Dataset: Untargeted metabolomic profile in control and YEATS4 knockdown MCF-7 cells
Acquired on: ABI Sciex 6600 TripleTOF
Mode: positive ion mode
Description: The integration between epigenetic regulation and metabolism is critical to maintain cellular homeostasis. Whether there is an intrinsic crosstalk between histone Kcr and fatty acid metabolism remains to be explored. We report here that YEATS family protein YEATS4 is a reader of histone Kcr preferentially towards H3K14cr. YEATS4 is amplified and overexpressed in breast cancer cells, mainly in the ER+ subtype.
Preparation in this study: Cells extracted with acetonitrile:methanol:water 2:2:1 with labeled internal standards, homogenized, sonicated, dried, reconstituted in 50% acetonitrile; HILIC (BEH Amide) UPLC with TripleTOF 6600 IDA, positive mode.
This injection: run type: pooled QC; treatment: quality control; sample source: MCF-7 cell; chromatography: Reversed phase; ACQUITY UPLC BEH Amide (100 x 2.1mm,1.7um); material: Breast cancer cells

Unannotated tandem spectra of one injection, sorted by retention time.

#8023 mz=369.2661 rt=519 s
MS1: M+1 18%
peak_mz abundance
369.263 1.00
351.249 0.01
324.208 0.02
296.207 0.01
258.186 0.01
241.159 0.11
213.131 0.01
150.097 0.01
144.104 0.02
128.110 0.02
126.093 0.01
116.111 0.03
98.063 0.01
84.083 0.16
70.066 0.01
58.065 0.04

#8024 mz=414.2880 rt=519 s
peak_mz abundance
396.150 0.03
369.269 1.00
324.198 0.03
279.100 0.03
264.118 0.03
258.191 0.05
248.087 0.03
241.163 0.11
136.071 0.03
116.111 0.03
84.083 0.05
72.086 0.03

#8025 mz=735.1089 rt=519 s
peak_mz abundance
723.094 0.40
594.500 0.40
591.714 0.40
535.640 0.40
485.324 1.00
360.167 0.20
342.150 0.20
340.286 0.20
335.311 0.20
313.809 0.20
312.960 0.20
302.112 0.20
241.085 0.20
236.736 0.20
220.838 0.20
218.231 0.20
211.074 0.20
205.245 0.20
159.059 0.20
155.822 0.20
146.811 0.20
112.039 0.40

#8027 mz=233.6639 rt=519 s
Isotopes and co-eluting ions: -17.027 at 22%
peak_mz abundance
217.121 0.16
207.884 0.16
181.002 0.12
173.087 0.35
155.074 1.00
123.053 0.12
113.058 0.08
111.047 0.60
110.075 0.34
101.063 0.12
93.046 0.08
89.063 0.12
84.083 0.16
83.052 0.27
73.030 0.08
72.086 0.08
70.068 0.33
69.073 0.08
59.051 0.08
58.068 0.08
55.056 0.16
45.034 0.16

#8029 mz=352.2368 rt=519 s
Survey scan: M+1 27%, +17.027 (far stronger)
peak_mz abundance
352.237 1.00
279.110 0.26
271.218 0.26
243.055 0.26
214.018 0.26
184.078 0.39
179.858 0.13
169.076 0.13
157.934 0.13
152.055 0.13
150.067 0.13
146.098 0.13
137.064 0.13
128.107 0.26
125.002 0.13
101.063 0.13
94.874 0.13
88.020 0.13
84.084 0.26
74.099 0.13
46.067 0.13
43.966 0.13

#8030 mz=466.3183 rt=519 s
peak_mz abundance
466.324 1.00
343.016 0.13
340.701 0.13
230.733 0.07
226.001 0.07
223.139 0.20
216.912 0.07
215.965 0.07
210.931 0.07
191.060 0.07
190.779 0.13
184.078 0.07
179.124 0.07
174.044 0.07
156.076 0.07
135.085 0.07
128.155 0.07
87.050 0.07
86.078 0.07
84.081 0.13
73.047 0.07
70.068 0.13

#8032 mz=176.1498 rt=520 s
peak_mz abundance
131.107 0.05
117.081 0.05
85.086 0.09
84.083 0.06
72.081 0.04
71.070 1.00
70.067 0.75
61.054 0.03
60.058 0.11

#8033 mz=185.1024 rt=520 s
peak_mz abundance
167.070 0.05
128.109 0.10
126.007 0.36
125.002 0.56
105.113 0.08
102.970 0.06
98.986 0.51
98.081 0.28
87.101 0.89
85.067 0.07
84.083 1.00
80.976 0.05
72.080 0.16
71.074 0.09
70.066 0.41
67.055 0.20
61.086 0.06
58.066 0.93
56.051 0.09
46.038 0.05
45.034 0.06
42.036 0.04

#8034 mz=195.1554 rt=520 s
peak_mz abundance
159.961 0.50
139.129 0.50
138.123 0.50
125.001 0.50
123.097 0.50
118.922 0.50
98.986 0.75
98.082 0.75
95.063 0.50
94.034 0.25
93.029 0.25
87.104 0.50
84.081 1.00
79.055 0.25
77.040 0.50
75.067 0.25
72.079 0.25
58.066 0.75
57.031 0.25
56.049 0.50
45.032 0.50
44.043 0.25

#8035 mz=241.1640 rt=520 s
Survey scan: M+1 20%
peak_mz abundance
98.978 1.00

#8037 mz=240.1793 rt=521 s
peak_mz abundance
226.105 0.50
222.170 0.50
208.938 0.50
205.116 0.50
180.981 0.50
176.116 0.50
145.074 0.25
141.035 0.25
138.971 1.00
138.129 0.50
134.083 0.25
131.059 0.25
128.115 0.25
124.049 0.25
123.089 0.25
120.953 0.25
118.070 0.25
112.079 0.25
109.066 0.25
99.980 0.75
73.030 0.50
57.071 0.75

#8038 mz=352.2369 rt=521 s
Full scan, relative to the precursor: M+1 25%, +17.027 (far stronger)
peak_mz abundance
282.166 0.67
243.046 0.67
241.166 0.67
184.070 1.00
175.034 0.33
173.059 0.33
166.158 0.33
145.028 0.33
140.077 0.67
136.931 0.33
136.058 0.33
128.106 0.67
126.067 0.33
123.096 0.33
117.074 0.33
99.052 0.33
96.926 0.33
84.085 0.33
80.983 0.33
74.099 0.67
51.003 0.33
46.069 0.33

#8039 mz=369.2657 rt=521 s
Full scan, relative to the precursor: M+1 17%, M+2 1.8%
peak_mz abundance
369.264 1.00
351.252 0.01
324.206 0.02
296.215 0.01
258.193 0.01
241.166 0.12
227.144 0.01
213.133 0.01
150.095 0.01
144.104 0.02
128.110 0.02
126.097 0.01
116.109 0.02
84.083 0.15
70.068 0.01
58.066 0.04

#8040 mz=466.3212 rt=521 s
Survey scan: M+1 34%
peak_mz abundance
369.264 1.00
241.161 0.08
223.150 0.04
144.112 0.04
84.085 0.06

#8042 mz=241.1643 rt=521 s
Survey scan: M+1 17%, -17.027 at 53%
peak_mz abundance
241.168 0.03
98.978 1.00

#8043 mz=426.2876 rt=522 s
peak_mz abundance
426.286 0.38
351.262 0.04
136.067 1.00
123.081 0.06
122.073 0.05
97.033 0.14
84.084 0.05

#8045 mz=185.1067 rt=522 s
peak_mz abundance
167.072 0.05
128.110 0.10
126.006 0.38
125.004 0.58
105.114 0.09
102.971 0.07
98.986 0.61
98.079 0.33
87.101 0.84
85.067 0.08
84.082 0.95
72.077 0.25
71.075 0.07
70.067 0.42
67.055 0.29
61.086 0.09
60.081 0.05
58.066 1.00
56.051 0.07
46.038 0.06
45.034 0.09
42.034 0.06

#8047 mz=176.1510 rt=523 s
peak_mz abundance
131.105 0.05
117.076 0.07
85.089 0.08
84.082 0.10
73.085 0.06
71.070 1.00
70.067 0.70
61.055 0.04
60.058 0.17

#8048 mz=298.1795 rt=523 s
peak_mz abundance
239.122 1.00
222.097 0.03
195.132 0.07
194.099 0.11
193.115 0.95
178.104 0.32
166.101 0.31
165.094 0.13
148.090 0.03
136.936 0.06
136.062 0.08
122.087 0.03

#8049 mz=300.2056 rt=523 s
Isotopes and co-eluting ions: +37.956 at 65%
peak_mz abundance
282.073 0.40
241.128 0.60
240.127 0.40
239.122 0.80
220.109 0.40
214.969 0.40
197.138 0.40
195.118 0.60
194.113 0.60
193.119 1.00
166.099 0.60
138.051 0.40
136.069 0.40
133.090 0.40
123.117 0.20
122.073 0.20
121.109 0.20
120.084 0.20
107.087 0.40
97.105 0.40
89.063 0.80
71.075 0.40

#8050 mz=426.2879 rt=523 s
peak_mz abundance
426.291 0.94
351.251 0.05
304.991 0.05
236.001 0.05
225.028 0.05
200.938 0.05
175.199 0.05
136.064 1.00
123.074 0.09
122.081 0.05
101.061 0.05
97.031 0.17
46.068 0.05

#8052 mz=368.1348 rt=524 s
peak_mz abundance
309.217 0.38
278.141 0.38
245.171 0.62
244.169 0.48
190.090 0.38
185.084 0.48
184.076 0.38
177.154 0.62
176.145 1.00
153.007 0.38
129.887 0.24
119.880 0.24
118.075 0.24
107.050 0.24
105.113 0.24
101.065 0.62
89.937 0.24
86.099 0.24
84.086 0.24
72.082 0.38
59.050 0.38
41.946 0.24

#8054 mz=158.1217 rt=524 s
peak_mz abundance
116.073 0.12
112.082 0.26
111.078 0.15
110.073 0.68
98.979 0.09
95.055 0.19
94.052 0.09
93.046 0.19
85.068 0.09
84.084 0.26
83.062 0.75
82.055 0.15
81.046 0.09
72.083 0.45
70.066 1.00
56.965 0.12
55.982 0.09
55.054 0.09
54.036 0.09
44.051 0.06
43.019 0.06
41.040 0.06

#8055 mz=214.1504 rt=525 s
peak_mz abundance
195.847 0.26
195.154 0.26
131.950 0.26
115.076 0.26
113.970 0.13
112.919 0.13
112.076 0.26
110.076 0.39
109.085 0.13
108.058 0.39
98.976 0.26
96.081 0.26
93.053 0.26
85.093 0.26
84.086 1.00
83.062 0.39
70.068 0.39
68.059 0.39
67.056 0.26
59.072 0.26
58.066 0.65
56.049 0.26

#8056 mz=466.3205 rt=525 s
peak_mz abundance
466.317 1.00
402.660 0.04
369.271 0.04
351.253 0.06
296.945 0.04
293.293 0.04
240.184 0.04
223.145 0.04
216.912 0.04
202.002 0.04
185.049 0.02
184.144 0.02
181.198 0.02
179.106 0.02
175.123 0.02
174.040 0.02
173.057 0.02
139.935 0.04
133.090 0.04
118.091 0.04
84.086 0.08
70.069 0.04

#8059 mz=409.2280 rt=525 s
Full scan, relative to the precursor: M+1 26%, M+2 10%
peak_mz abundance
347.230 0.18
330.197 0.17
289.177 0.99
228.163 0.14
226.113 0.14
218.106 0.24
216.075 0.14
215.099 0.14
202.060 0.27
184.051 0.24
174.083 0.14
146.166 0.92
130.071 0.22
129.141 0.28
128.056 0.14
112.114 0.36
100.025 0.14
98.100 0.25
84.084 0.83
72.083 1.00
70.068 0.10
46.065 0.10

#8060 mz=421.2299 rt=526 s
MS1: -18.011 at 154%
peak_mz abundance
377.237 1.00
360.215 0.21
306.158 0.14
302.214 0.14
299.883 0.14
289.134 0.34
288.153 0.21
282.857 0.14
256.975 0.14
253.108 0.14
231.145 0.50
175.130 0.14
173.105 0.14
156.080 0.14
137.062 0.14
130.071 0.75
123.989 0.14
123.839 0.14
123.061 0.21
112.052 0.21
104.995 0.14
72.081 0.21

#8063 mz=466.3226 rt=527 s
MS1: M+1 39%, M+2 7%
peak_mz abundance
466.324 1.00
393.266 0.02
369.263 0.04
368.035 0.03
351.254 0.06
345.018 0.02
240.186 0.02
223.145 0.03
216.900 0.02
174.046 0.02
137.107 0.01
136.067 0.01
133.087 0.01
110.075 0.01
109.060 0.01
104.112 0.01
98.968 0.01
97.060 0.01
88.085 0.01
84.090 0.02
70.063 0.02
58.068 0.02

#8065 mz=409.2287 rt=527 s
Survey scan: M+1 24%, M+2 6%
peak_mz abundance
409.232 0.17
365.231 0.09
347.220 0.30
330.192 0.09
301.240 0.11
289.177 1.00
272.159 0.09
226.123 0.12
218.102 0.25
215.093 0.11
202.060 0.32
184.045 0.29
174.081 0.13
146.169 0.98
130.074 0.11
129.143 0.51
127.126 0.09
112.116 0.28
101.109 0.13
84.081 0.48
72.082 0.51
70.067 0.08

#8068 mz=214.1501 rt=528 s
peak_mz abundance
196.154 0.22
195.154 0.22
183.790 0.22
126.095 0.22
112.928 0.22
110.075 0.37
108.058 0.37
98.081 0.29
96.047 0.22
95.062 0.22
93.046 0.22
85.085 0.47
84.083 0.80
83.062 0.37
77.039 0.29
70.068 0.29
68.052 0.22
67.055 0.37
58.066 1.00
57.070 0.22
44.995 0.14
44.052 0.14

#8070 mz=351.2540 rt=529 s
peak_mz abundance
333.183 1.00
315.171 0.13
294.111 0.10
250.105 0.10
248.111 0.10
170.809 0.10
137.069 0.07
136.936 0.07
136.064 0.07
131.055 0.10
125.830 0.07
123.056 0.13
112.116 0.07
110.079 0.07
106.051 0.07
98.985 0.07
97.030 0.17
86.096 0.07
85.029 0.07
84.084 0.10
82.052 0.07
42.924 0.07

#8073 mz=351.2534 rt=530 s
peak_mz abundance
333.189 1.00
315.164 0.40
297.898 0.30
232.864 0.20
230.101 0.20
227.241 0.20
226.982 0.20
226.785 0.20
225.224 0.20
225.021 0.20
224.819 0.20
223.922 0.20
223.000 0.20
171.092 0.20
161.974 0.20
150.888 0.20
148.089 0.20
144.041 0.20
136.070 0.30
132.865 0.20
123.058 0.66
46.067 0.20

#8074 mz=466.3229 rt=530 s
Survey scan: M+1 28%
peak_mz abundance
466.317 1.00
402.248 0.01
389.226 0.01
379.804 0.01
371.142 0.01
369.265 0.05
351.256 0.08
345.031 0.02
326.062 0.01
321.072 0.01
292.227 0.01
291.111 0.01
268.227 0.01
259.063 0.01
240.177 0.01
235.177 0.01
223.153 0.01
149.027 0.01
84.084 0.04
70.071 0.01
58.068 0.01
46.065 0.01

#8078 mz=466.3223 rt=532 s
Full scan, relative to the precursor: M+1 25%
peak_mz abundance
466.320 1.00
393.279 0.01
369.276 0.03
368.423 0.01
368.137 0.01
368.035 0.01
366.287 0.01
351.251 0.04
345.026 0.01
344.024 0.01
342.025 0.01
339.193 0.01
337.809 0.01
336.117 0.01
240.180 0.01
223.149 0.01
179.110 0.01
135.085 0.01
84.083 0.04
71.954 0.01
70.067 0.01
58.066 0.01

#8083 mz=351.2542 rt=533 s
peak_mz abundance
333.178 1.00
315.166 0.13
297.907 0.10
277.107 0.13
137.072 0.10
136.903 0.07
136.064 0.10
130.011 0.07
127.145 0.07
125.060 0.07
124.043 0.07
123.058 0.21
119.075 0.07
118.049 0.07
111.016 0.07
104.954 0.07
103.022 0.07
101.870 0.07
101.065 0.07
100.012 0.07
97.031 0.10
88.994 0.07

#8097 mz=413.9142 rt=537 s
peak_mz abundance
324.149 0.20
265.110 0.20
264.123 0.20
259.221 0.20
248.087 0.25
247.100 0.20
246.105 0.25
186.087 0.20
162.959 0.13
154.935 0.13
153.172 0.13
151.100 0.13
147.901 0.13
147.000 0.13
142.038 0.13
140.884 0.13
136.067 1.00
102.056 0.20
84.046 0.25
70.065 0.38
46.065 0.20
44.050 0.20

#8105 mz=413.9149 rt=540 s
peak_mz abundance
294.885 0.24
265.115 0.36
259.215 0.24
248.091 0.24
247.109 0.24
246.096 0.24
240.829 0.24
237.181 0.24
228.879 0.24
225.070 0.24
216.091 0.24
152.078 0.24
136.069 0.59
115.089 0.36
102.058 0.36
85.051 0.24
84.050 0.24
76.041 0.24
71.063 0.24
70.067 1.00
56.051 0.24
46.066 0.24

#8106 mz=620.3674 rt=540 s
peak_mz abundance
620.365 1.00
524.621 0.13
500.817 0.13
478.960 0.13
471.302 0.13
462.900 0.13
461.178 0.13
459.652 0.13
456.005 0.13
452.767 0.13
452.073 0.13
373.990 0.13
356.729 0.13
346.105 0.13
315.658 0.13
304.196 0.13
252.837 0.13
247.231 0.13
167.188 0.13
135.864 0.13
126.077 0.13
43.996 0.13

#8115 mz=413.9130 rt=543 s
peak_mz abundance
390.753 0.13
361.745 0.13
349.228 0.13
304.196 0.13
284.130 0.17
277.096 0.13
261.178 0.13
248.093 0.13
246.109 0.13
211.125 0.13
187.079 0.13
136.064 0.34
115.092 0.13
114.059 0.13
110.070 0.09
102.058 0.22
86.064 0.22
84.047 1.00
71.070 0.13
70.067 0.88
46.065 0.40
44.050 0.13

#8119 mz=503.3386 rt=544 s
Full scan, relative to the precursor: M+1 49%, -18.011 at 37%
peak_mz abundance
503.342 1.00
354.077 0.17
281.059 0.07
225.106 0.04
223.126 0.04
221.143 0.04
220.946 0.04
199.179 0.04
175.886 0.04
175.162 0.04
173.968 0.04
158.112 0.04
151.054 0.04
132.894 0.04
129.984 0.04
129.037 0.04
128.903 0.04
124.865 0.04
122.076 0.04
100.082 0.07
98.032 0.07
84.084 0.07

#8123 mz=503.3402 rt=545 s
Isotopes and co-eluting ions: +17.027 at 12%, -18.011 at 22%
peak_mz abundance
503.346 1.00
495.053 0.03
414.846 0.03
375.233 0.11
354.075 0.06
259.070 0.02
233.899 0.02
228.864 0.02
228.174 0.06
203.918 0.02
200.069 0.02
169.105 0.06
165.810 0.02
161.188 0.02
161.020 0.02
129.100 0.02
117.103 0.02
116.074 0.02
100.080 0.04
97.029 0.02
89.950 0.02
86.096 0.02

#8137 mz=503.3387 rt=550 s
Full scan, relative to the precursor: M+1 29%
peak_mz abundance
503.336 1.00
501.783 0.01
444.273 0.01
375.234 0.07
374.105 0.01
357.239 0.01
354.078 0.01
343.211 0.01
338.895 0.01
298.153 0.01
290.189 0.01
276.159 0.01
228.178 0.04
214.162 0.01
169.103 0.03
161.141 0.01
117.106 0.01
100.077 0.08
84.082 0.01
70.068 0.01
60.084 0.01
58.068 0.01

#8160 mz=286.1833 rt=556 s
peak_mz abundance
269.112 0.31
209.009 1.00
185.067 0.31
158.015 0.19
139.057 0.19
130.087 0.19
129.113 0.19
112.079 0.12
111.028 0.19
98.060 0.19
95.089 0.24
86.100 0.24
85.065 0.24
84.083 1.00
83.086 0.19
71.087 0.19
70.031 0.19
58.067 0.19
56.052 0.19
55.081 0.19
46.066 0.24
44.049 0.19

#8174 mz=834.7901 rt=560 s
peak_mz abundance
834.781 1.00
531.977 0.20
431.092 0.20
373.035 0.12
366.654 0.12
363.796 0.12
363.161 0.12
360.736 0.12
357.094 0.12
356.090 0.12
355.086 0.20
207.848 0.12
204.094 0.12
192.200 0.12
186.101 0.12
175.127 0.12
154.872 0.12
152.179 0.12
144.033 0.12
142.026 0.12
136.079 0.12
129.106 0.12

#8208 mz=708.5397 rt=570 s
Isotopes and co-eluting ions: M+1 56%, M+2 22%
peak_mz abundance
708.539 0.20
663.476 1.00
633.668 0.03
607.409 0.40
588.761 0.03
551.346 0.07
495.278 0.05

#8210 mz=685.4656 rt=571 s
peak_mz abundance
685.466 1.00
564.087 0.06
450.026 0.06
430.107 0.36
429.108 0.19
356.082 0.11
355.078 0.17
342.023 0.06
341.036 0.07
296.118 0.06
281.064 0.06
221.088 0.07
206.051 0.04
160.109 0.04
147.071 0.04
145.086 0.04
142.061 0.04
132.048 0.04
119.010 0.04
115.862 0.04
101.849 0.04
44.978 0.06

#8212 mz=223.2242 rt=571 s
peak_mz abundance
223.223 0.51
208.203 0.14
191.095 0.14
180.979 0.14
167.170 0.14
149.024 0.42
134.034 0.28
132.922 0.14
115.040 0.07
111.951 0.07
107.952 0.07
101.904 0.07
99.979 0.14
98.985 0.14
97.910 0.07
96.905 0.07
93.032 0.07
88.023 1.00
73.029 0.21
71.876 0.07
65.043 0.14
55.980 0.14

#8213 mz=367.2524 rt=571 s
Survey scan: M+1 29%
peak_mz abundance
317.206 0.14
308.220 0.14
244.162 0.92
200.152 0.07
190.094 0.21
184.078 0.14
176.149 1.00
169.872 0.07
164.057 0.07
163.861 0.07
160.109 0.07
154.967 0.07
152.163 0.07
145.104 0.07
143.070 0.07
140.147 0.07
129.034 0.07
127.832 0.07
119.135 0.07
117.912 0.07
117.035 0.07
85.963 0.14

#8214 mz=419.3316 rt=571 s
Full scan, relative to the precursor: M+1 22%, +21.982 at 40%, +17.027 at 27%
peak_mz abundance
365.371 0.15
263.984 0.15
263.806 0.15
244.167 0.15
202.960 0.15
169.092 0.07
164.944 0.07
162.140 0.07
154.871 0.07
153.860 0.07
153.015 0.07
149.028 0.66
144.192 0.07
141.852 0.15
141.085 0.07
139.995 0.07
136.143 0.07
132.876 0.07
127.153 0.07
85.103 0.37
71.086 1.00
57.071 0.15

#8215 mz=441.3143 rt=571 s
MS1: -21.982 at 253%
peak_mz abundance
441.310 1.00
432.333 0.50
390.245 0.50
361.083 0.50
273.120 0.75
262.743 0.50
256.093 0.50
255.751 0.50
201.162 0.50
196.178 0.25
195.779 0.25
193.067 0.25
190.926 0.25
184.943 0.25
182.958 0.25
180.009 0.25
179.816 0.25
175.153 0.25
175.011 0.25
164.933 0.25
163.072 0.25
159.091 0.25

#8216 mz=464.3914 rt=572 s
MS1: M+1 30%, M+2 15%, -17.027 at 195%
peak_mz abundance
431.098 0.32
376.910 0.21
343.798 0.21
343.037 0.42
342.036 0.21
341.031 0.21
252.090 0.21
219.239 0.21
188.891 0.21
149.021 0.21
143.006 0.11
136.077 0.11
131.002 0.11
130.055 0.11
128.953 0.11
127.143 0.11
126.005 0.11
119.963 0.11
85.103 0.21
73.049 0.21
71.090 0.21
46.066 1.00

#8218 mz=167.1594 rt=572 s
peak_mz abundance
148.976 0.50
146.853 0.50
139.054 0.50
138.136 0.50
137.069 0.50
124.862 0.50
122.037 0.50
121.083 1.00
120.054 0.50
111.057 0.50
108.032 0.50
106.069 0.50
104.052 0.50
96.051 0.50
95.062 1.00
94.067 0.50
84.995 0.50
83.925 0.50
83.053 0.50
81.039 0.50
41.993 0.43
41.026 0.43

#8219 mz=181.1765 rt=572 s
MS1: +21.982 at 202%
peak_mz abundance
181.174 0.12
166.150 0.04
124.116 0.06
98.976 1.00
54.989 0.07

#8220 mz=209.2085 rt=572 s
peak_mz abundance
194.156 1.00
193.143 0.50
192.144 0.25
179.133 0.25
178.134 0.25
166.150 0.25
153.146 0.25
152.137 0.25
147.926 0.21
146.960 0.21
145.179 0.21
144.947 0.21
143.832 0.21
139.112 0.21
138.089 0.25
137.062 0.25
105.025 0.25
98.980 0.50
93.055 0.25
85.113 0.25
75.939 0.25
71.890 0.25

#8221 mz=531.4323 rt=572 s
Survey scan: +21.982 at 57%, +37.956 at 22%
peak_mz abundance
349.228 0.33
333.397 0.33
328.241 0.33
318.667 0.33
310.759 0.33
309.215 0.33
306.003 0.33
297.173 0.33
266.309 0.33
229.995 0.33
209.755 0.33
209.177 0.67
193.146 0.33
191.124 0.33
175.039 0.33
173.000 0.33
160.947 0.33
147.095 0.33
145.830 0.33
122.129 0.33
105.005 1.00
96.037 0.33

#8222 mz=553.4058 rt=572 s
peak_mz abundance
532.736 0.25
516.988 0.25
470.344 0.25
458.743 0.25
425.421 0.25
376.105 0.25
360.370 0.25
351.169 0.25
342.309 0.25
322.020 0.25
313.194 1.00
279.222 0.25
264.221 0.25
256.066 0.25
253.741 0.25
245.231 0.25
209.118 0.25
169.006 0.25
145.867 0.25
110.116 0.25
105.859 0.25
54.966 0.25

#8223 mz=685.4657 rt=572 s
peak_mz abundance
685.465 1.00
365.760 0.11
356.066 0.11
355.080 0.22
333.304 0.11
330.038 0.11
325.193 0.11
322.065 0.11
299.924 0.11
296.007 0.11
275.848 0.11
264.939 0.11
241.906 0.11
241.056 0.11
226.925 0.11
222.065 0.11
221.260 0.11
221.097 0.11
220.944 0.11
219.031 0.11
208.030 0.11
78.934 0.22

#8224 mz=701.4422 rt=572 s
peak_mz abundance
690.571 0.67
685.458 1.00
658.857 0.67
514.834 0.67
466.075 0.33
455.264 0.33
445.461 0.33
431.869 0.33
413.942 0.33
401.375 0.33
370.344 0.33
362.906 0.33
340.722 0.33
317.056 0.33
309.868 0.33
300.358 0.67
276.972 0.33
233.027 0.33
222.080 0.33
173.079 0.33
166.065 0.33
133.844 0.33

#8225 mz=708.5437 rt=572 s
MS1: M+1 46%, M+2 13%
peak_mz abundance
708.539 0.14
663.483 1.00
607.419 0.29
551.359 0.07
156.962 0.05
46.066 0.05

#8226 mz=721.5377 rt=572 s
peak_mz abundance
708.546 0.19
663.483 1.00
607.423 0.29
551.359 0.29
320.901 0.19
294.763 0.10
266.960 0.10
256.716 0.10
232.900 0.10
226.062 0.10
204.112 0.10
195.091 0.10
174.222 0.10
147.110 0.10
134.947 0.10
127.829 0.10
126.014 0.10
124.923 0.10
108.887 0.10
103.023 0.10
59.061 0.19
55.922 0.10
